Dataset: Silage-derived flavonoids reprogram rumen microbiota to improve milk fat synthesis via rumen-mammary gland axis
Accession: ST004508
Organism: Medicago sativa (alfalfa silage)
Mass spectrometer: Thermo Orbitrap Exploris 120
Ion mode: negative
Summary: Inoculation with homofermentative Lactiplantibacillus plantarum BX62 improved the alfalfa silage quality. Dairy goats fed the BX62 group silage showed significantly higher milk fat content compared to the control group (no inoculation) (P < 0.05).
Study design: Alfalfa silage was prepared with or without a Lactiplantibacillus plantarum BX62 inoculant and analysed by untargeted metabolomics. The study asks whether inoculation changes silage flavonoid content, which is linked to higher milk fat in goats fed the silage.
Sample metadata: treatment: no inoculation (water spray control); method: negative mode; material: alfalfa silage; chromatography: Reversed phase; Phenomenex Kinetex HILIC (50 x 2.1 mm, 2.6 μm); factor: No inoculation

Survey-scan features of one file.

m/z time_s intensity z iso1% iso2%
337.107 197 3.6e6 - - -
494.607 197 3.4e6 - - -
517.226 197 3.3e6 1 37 -
449.165 197 2.8e6 - - -
357.133 197 2.6e6 - - -
325.107 197 1.6e6 - - -
265.099 197 1.6e6 - - -
650.225 197 1.6e6 1 44 -
537.210 197 1.5e6 - - -
443.191 197 1.4e6 - - -
617.178 197 1.2e6 - - -
1035.383 197 1.1e6 - - -
817.218 197 1.0e6 - - -
743.346 197 9.9e5 - - -
171.102 197 7.6e6 1 9 -
151.003 197 5.3e6 - - -
145.086 197 3.7e6 - - -
169.014 197 3.0e6 - - -
360.210 197 2.6e6 - - -
797.657 197 1.7e6 - - -
213.112 197 1.6e6 - - -
380.191 197 1.4e6 - - -
561.161 197 1.3e6 - - -
181.050 197 1.3e6 - - -
495.595 197 1.1e6 - - -
649.233 197 1.0e6 - - -
456.296 197 9.9e5 - - -
407.097 197 1.7e6 - - -
534.248 197 1.4e6 - - -
345.060 197 1.2e6 - - -
531.242 197 1.1e6 - - -
422.184 197 9.3e5 - - -
313.071 198 5.6e6 1 17 -
607.165 198 3.7e6 1 31 -
348.203 198 3.5e6 - - -
278.139 198 2.4e6 - - -
267.136 198 2.4e6 - - -
338.196 198 2.4e6 - - -
549.123 198 1.6e6 - - -
593.113 198 1.3e6 - - -
